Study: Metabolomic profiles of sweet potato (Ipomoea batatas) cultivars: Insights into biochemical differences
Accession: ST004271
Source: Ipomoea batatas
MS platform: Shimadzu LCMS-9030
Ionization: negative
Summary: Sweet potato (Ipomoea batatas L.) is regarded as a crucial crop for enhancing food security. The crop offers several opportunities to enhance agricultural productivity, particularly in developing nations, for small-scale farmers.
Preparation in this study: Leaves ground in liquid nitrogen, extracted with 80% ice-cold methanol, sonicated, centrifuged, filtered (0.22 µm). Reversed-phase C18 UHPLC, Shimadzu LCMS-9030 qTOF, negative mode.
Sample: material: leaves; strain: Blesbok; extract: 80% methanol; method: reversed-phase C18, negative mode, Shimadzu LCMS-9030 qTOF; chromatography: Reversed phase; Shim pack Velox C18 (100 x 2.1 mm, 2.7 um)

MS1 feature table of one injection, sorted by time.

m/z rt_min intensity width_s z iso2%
446.351 7.66 1.3e3 1 - -
484.638 7.66 1.0e3 7 - -
481.145 7.66 1.6e3 2 - -
481.101 7.66 1.5e3 1 - -
484.584 7.66 1.3e3 6 - -
484.067 7.66 1.2e3 4 - -
582.471 7.66 1.2e3 1 - -
483.755 7.67 1.7e3 8 - -
556.128 7.67 1.6e3 3 - -
484.364 7.67 9.3e2 5 - -
555.156 7.67 3.7e3 2 - -
466.167 7.67 1.0e3 4 - -
483.783 7.68 2.9e3 3 - -
481.181 7.68 2.6e3 3 - -
484.389 7.68 2.5e3 3 3 -
582.437 7.68 1.7e3 1 - -
484.772 7.68 1.5e3 6 - -
484.745 7.68 1.3e3 6 - -
485.231 7.68 1.2e3 4 - -
555.607 7.68 1.1e3 3 - -
485.151 7.68 9.2e2 4 - -
555.802 7.68 9.1e2 2 - -
483.958 7.68 2.1e3 3 - -
483.728 7.68 1.7e3 13 - -
582.125 7.68 1.3e3 2 - -
484.798 7.68 1.2e3 7 - -
581.518 7.68 9.8e2 2 - -
481.642 7.68 2.1e3 5 - -
483.863 7.68 2.0e3 2 - -
968.558 7.68 1.9e3 7 - -
483.572 7.68 1.5e3 7 3 -
484.087 7.68 1.5e3 2 - -
484.693 7.68 1.3e3 8 - -
481.881 7.69 2.4e3 4 - -
483.834 7.69 1.4e3 2 - -
482.042 7.69 1.4e3 3 - -
482.196 7.69 2.2e3 2 - -
484.216 7.69 1.8e3 5 - -
481.916 7.69 1.6e3 3 - -
555.112 7.69 1.5e3 2 - -
581.555 7.69 1.2e3 3 - -
484.873 7.69 1.2e3 8 - -
484.613 7.69 1.0e3 7 2 -
486.282 7.70 2.4e3 8 - -
583.024 7.70 1.5e3 2 - -
482.223 7.70 1.3e3 3 - -
581.502 7.70 1.0e3 2 - -
582.447 7.70 3.2e3 2 - -
556.151 7.70 1.7e3 2 - -
559.305 7.70 1.4e3 3 - -
482.138 7.70 1.3e3 3 - -
484.821 7.70 1.2e3 4 - -
481.145 7.70 1.1e3 1 - -
136.892 7.70 9.4e2 12 - -
582.457 7.70 2.7e3 2 - -
483.983 7.70 2.2e3 1 - -
581.096 7.70 1.7e3 4 - -
483.624 7.70 1.2e3 2 - -
582.536 7.70 1.0e3 2 - -
539.217 7.70 1.0e3 11 - -
485.179 7.70 9.2e2 5 - -
481.865 7.71 1.5e3 4 - -
619.248 7.71 1.2e3 8 - -
649.289 7.71 3.7e3 7 - -
547.429 7.71 1.1e3 1 - -
581.535 7.71 1.0e3 5 - -
582.413 7.71 1.8e3 6 - -
581.941 7.71 1.5e3 4 - -
582.056 7.71 1.3e3 3 - -
483.545 7.72 1.6e3 2 - -
556.171 7.72 1.5e3 3 - -
581.572 7.72 1.3e3 3 3 -
481.943 7.72 1.1e3 2 - -
482.386 7.72 3.2e3 2 - -
572.293 7.72 2.7e3 9 1 -
555.143 7.72 2.3e3 3 - -
552.265 7.72 2.1e3 8 1 -
484.038 7.72 1.5e3 5 - -
481.465 7.72 1.3e3 1 3 -
481.736 7.72 1.1e3 3 - -
533.289 7.72 9.6e2 10 - -
481.502 7.73 1.4e3 2 - -
650.292 7.73 1.3e3 7 1 -
483.456 7.73 1.2e3 4 - -
660.471 7.73 9.6e2 22 - -
541.230 7.73 9.5e2 5 - -
484.416 7.73 2.5e3 8 - -
481.661 7.73 1.4e3 2 - -
581.804 7.73 1.2e3 2 - -
582.998 7.73 1.2e3 3 - -
484.514 7.73 9.1e2 2 - -
837.485 7.73 3.0e3 12 1 23
686.486 7.73 2.1e3 13 1 -
535.387 7.73 1.4e3 5 - -
484.072 7.73 1.3e3 2 - -
483.508 7.73 1.3e3 1 - -
481.199 7.73 1.1e3 2 - -
583.434 7.74 1.2e3 3 - -
582.575 7.74 1.0e3 2 - -
809.501 7.74 9.5e2 2 - -
